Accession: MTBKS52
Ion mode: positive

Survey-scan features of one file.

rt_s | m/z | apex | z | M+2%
777 | 1017.580 | 2.6e1 | - | -
777 | 364.336 | 2.0e1 | - | -
777 | 468.400 | 1.8e1 | - | -
777 | 473.160 | 1.8e1 | - | -
777 | 491.281 | 6.0e1 | - | -
777 | 186.983 | 2.2e1 | - | -
778 | 531.275 | 5.8e1 | - | -
778 | 565.213 | 4.2e1 | - | -
778 | 812.471 | 3.9e1 | - | -
778 | 223.994 | 1.9e1 | - | -
779 | 473.274 | 5.0e1 | 1 | -
779 | 747.435 | 1.8e1 | - | -
779 | 897.522 | 1.8e1 | - | -
779 | 303.691 | 2.6e1 | - | -
779 | 243.889 | 1.9e1 | - | -
780 | 588.372 | 4.8e1 | - | -
780 | 334.312 | 2.3e1 | - | -
780 | 339.290 | 2.1e1 | - | -
780 | 567.200 | 1.8e1 | - | -
780 | 580.328 | 3.5e1 | - | -
780 | 547.338 | 3.0e1 | - | -
780 | 719.373 | 2.3e1 | 1 | -
781 | 465.729 | 6.4e1 | - | -
781 | 186.974 | 3.0e1 | - | -
781 | 503.289 | 2.2e1 | - | -
781 | 563.206 | 1.9e1 | - | -
781 | 165.994 | 1.7e1 | - | -
781 | 875.526 | 3.4e1 | - | -
781 | 303.696 | 2.7e1 | - | -
782 | 693.465 | 4.4e1 | 1 | -
782 | 926.434 | 2.4e1 | - | -
782 | 273.089 | 2.0e1 | - | -
782 | 855.521 | 1.8e1 | - | -
782 | 589.372 | 2.2e1 | - | -
783 | 466.223 | 6.2e1 | - | -
783 | 622.371 | 4.5e1 | - | -
783 | 271.091 | 4.4e1 | - | -
783 | 112.520 | 3.3e1 | - | -
783 | 464.223 | 3.2e1 | 2 | -
783 | 901.485 | 2.2e1 | 1 | -
783 | 813.475 | 2.1e1 | - | -
783 | 614.486 | 1.7e1 | - | -
783 | 829.465 | 1.9e1 | - | -
784 | 115.968 | 3.4e1 | - | -
784 | 660.364 | 3.1e1 | - | -
784 | 145.958 | 2.3e1 | - | -
784 | 902.985 | 2.1e1 | - | -
784 | 694.462 | 2.1e1 | - | -
784 | 117.963 | 1.8e1 | - | -
784 | 926.444 | 2.3e1 | - | -
785 | 158.966 | 2.9e1 | - | -
786 | 545.387 | 3.8e1 | - | -
786 | 901.978 | 2.1e1 | - | -
786 | 139.992 | 6.4e1 | - | -
786 | 141.966 | 2.5e1 | - | -
787 | 533.410 | 1.9e1 | - | -
787 | 570.458 | 2.2e1 | - | -
787 | 245.885 | 1.6e1 | - | -
788 | 546.400 | 2.4e1 | - | -
788 | 165.991 | 1.8e1 | - | -
788 | 595.310 | 5.9e1 | - | -
788 | 141.001 | 3.4e1 | - | -
788 | 812.462 | 2.8e1 | 1 | -
789 | 271.194 | 2.2e1 | - | -
789 | 182.968 | 3.2e1 | - | -
789 | 546.393 | 1.8e1 | - | -
789 | 279.202 | 1.7e1 | - | -
791 | 141.961 | 2.8e1 | - | -
791 | 137.971 | 1.7e1 | - | -
792 | 241.890 | 1.8e1 | - | -
793 | 263.242 | 6.0e1 | - | -
793 | 418.252 | 4.1e1 | - | -
793 | 526.429 | 1.7e1 | - | -
794 | 141.001 | 3.4e1 | - | -
794 | 457.242 | 5.0e1 | 1 | -
795 | 489.182 | 2.2e1 | - | -
795 | 488.168 | 1.8e1 | - | -
795 | 869.504 | 3.9e1 | - | -
796 | 591.105 | 1.8e1 | 1 | -
796 | 110.020 | 2.9e1 | - | -
797 | 491.173 | 6.4e1 | - | -
797 | 870.498 | 2.1e1 | - | -
797 | 492.189 | 1.9e1 | - | -
797 | 264.244 | 1.8e1 | - | -
798 | 101.073 | 2.0e1 | - | -
798 | 140.997 | 3.3e1 | - | -
798 | 243.889 | 2.6e1 | - | -
798 | 142.996 | 1.9e1 | - | -
799 | 489.172 | 2.3e1 | - | -
799 | 113.019 | 2.6e1 | - | -
800 | 139.990 | 7.1e1 | - | -
800 | 186.984 | 2.8e1 | - | -
800 | 154.972 | 1.8e1 | - | -
801 | 263.238 | 4.8e1 | - | -
801 | 113.967 | 2.1e1 | - | -
802 | 182.971 | 4.2e1 | - | -
802 | 493.169 | 2.4e1 | - | -
803 | 354.272 | 2.7e1 | - | -
803 | 869.501 | 1.8e1 | - | -
803 | 184.991 | 5.0e1 | - | -
804 | 143.966 | 5.3e1 | - | -
804 | 263.242 | 2.6e1 | - | -
804 | 158.967 | 2.1e1 | - | -
804 | 115.966 | 2.7e1 | - | -
804 | 457.235 | 2.5e1 | - | -
805 | 143.963 | 4.6e1 | - | -
805 | 113.964 | 2.1e1 | - | -
806 | 271.097 | 2.3e1 | - | -
806 | 145.961 | 1.9e1 | - | -
807 | 491.275 | 4.7e1 | - | -
807 | 241.890 | 1.9e1 | - | -
807 | 165.991 | 2.2e1 | - | -
808 | 639.126 | 1.7e1 | - | -
809 | 101.071 | 2.0e1 | - | -
810 | 263.239 | 2.4e1 | - | -
810 | 531.262 | 2.0e1 | - | -
810 | 154.985 | 1.6e1 | - | -
811 | 509.295 | 5.1e1 | - | -
811 | 512.741 | 2.0e1 | - | -
811 | 538.204 | 2.0e1 | - | -
811 | 158.970 | 2.3e1 | - | -
812 | 304.981 | 3.8e1 | - | -
812 | 579.198 | 1.9e1 | - | -
812 | 889.536 | 1.7e1 | - | -
813 | 271.100 | 5.4e1 | - | -
813 | 184.992 | 4.0e1 | - | -
813 | 580.221 | 2.4e1 | - | -
813 | 473.272 | 6.8e1 | - | -
813 | 578.207 | 4.2e1 | - | -
813 | 639.137 | 3.0e1 | - | -
813 | 140.994 | 3.0e1 | - | -
813 | 464.215 | 2.2e1 | - | -
813 | 101.074 | 1.9e1 | - | -
814 | 290.613 | 7.5e1 | - | -
814 | 491.284 | 7.2e1 | 1 | -
814 | 711.213 | 5.4e1 | 1 | -
814 | 512.232 | 4.7e1 | - | -
814 | 338.284 | 4.5e1 | - | -
814 | 300.983 | 3.4e1 | - | -
814 | 894.507 | 2.8e1 | - | -
814 | 474.267 | 2.2e1 | - | -
814 | 141.957 | 1.9e1 | - | -
814 | 529.388 | 5.2e1 | 1 | -
814 | 987.532 | 5.1e1 | - | -
814 | 1503.757 | 2.1e1 | - | -
815 | 511.234 | 7.1e1 | 2 | -
815 | 304.977 | 5.4e1 | - | -
815 | 917.522 | 4.8e1 | 1 | -
815 | 528.342 | 3.1e1 | - | -
815 | 1019.471 | 3.0e1 | - | -
815 | 639.126 | 2.5e1 | - | -
815 | 685.130 | 2.0e1 | - | -
815 | 917.535 | 4.6e1 | - | -
815 | 536.194 | 4.4e1 | - | -
815 | 578.197 | 4.3e1 | - | -
815 | 538.197 | 3.3e1 | - | -
815 | 991.559 | 3.2e1 | - | -
815 | 113.017 | 2.8e1 | - | -
815 | 543.195 | 2.1e1 | - | -
815 | 781.337 | 1.9e1 | - | -
816 | 537.199 | 5.2e1 | - | -
816 | 141.985 | 3.2e1 | - | -
816 | 948.552 | 2.3e1 | - | -
816 | 780.329 | 1.7e1 | - | -
816 | 443.338 | 1.7e1 | - | -
816 | 269.099 | 1.7e1 | - | -
817 | 435.257 | 2.6e1 | - | -
817 | 464.206 | 2.1e1 | - | -
817 | 539.693 | 1.8e1 | - | -
817 | 512.732 | 1.7e1 | - | -
817 | 140.997 | 2.9e1 | - | -
817 | 291.116 | 2.6e1 | - | -
817 | 338.287 | 2.5e1 | - | -
817 | 528.350 | 2.1e1 | - | -
817 | 973.446 | 1.9e1 | - | -
818 | 184.990 | 4.5e1 | - | -
818 | 709.212 | 1.9e1 | - | -
818 | 538.203 | 2.5e1 | - | -
818 | 300.984 | 2.3e1 | - | -
818 | 303.990 | 1.7e1 | - | -
819 | 291.610 | 3.5e1 | 2 | -
819 | 534.286 | 3.1e1 | - | -
820 | 491.181 | 2.4e1 | - | -
820 | 639.134 | 2.2e1 | - | -
820 | 467.279 | 2.1e1 | - | -
821 | 113.967 | 1.8e1 | - | -
822 | 182.968 | 3.6e1 | - | -
822 | 263.242 | 2.8e1 | - | -
823 | 277.222 | 5.9e1 | - | -
823 | 186.987 | 2.9e1 | - | -
823 | 491.173 | 2.2e1 | - | -
824 | 417.250 | 6.7e1 | 1 | -
824 | 140.999 | 3.0e1 | - | -
824 | 399.404 | 1.7e1 | - | -
825 | 607.263 | 5.0e1 | - | -
825 | 457.250 | 1.8e1 | - | -
825 | 482.325 | 3.1e1 | - | -
826 | 143.965 | 4.3e1 | - | -
826 | 545.391 | 5.5e1 | - | -
826 | 747.436 | 3.0e1 | - | -
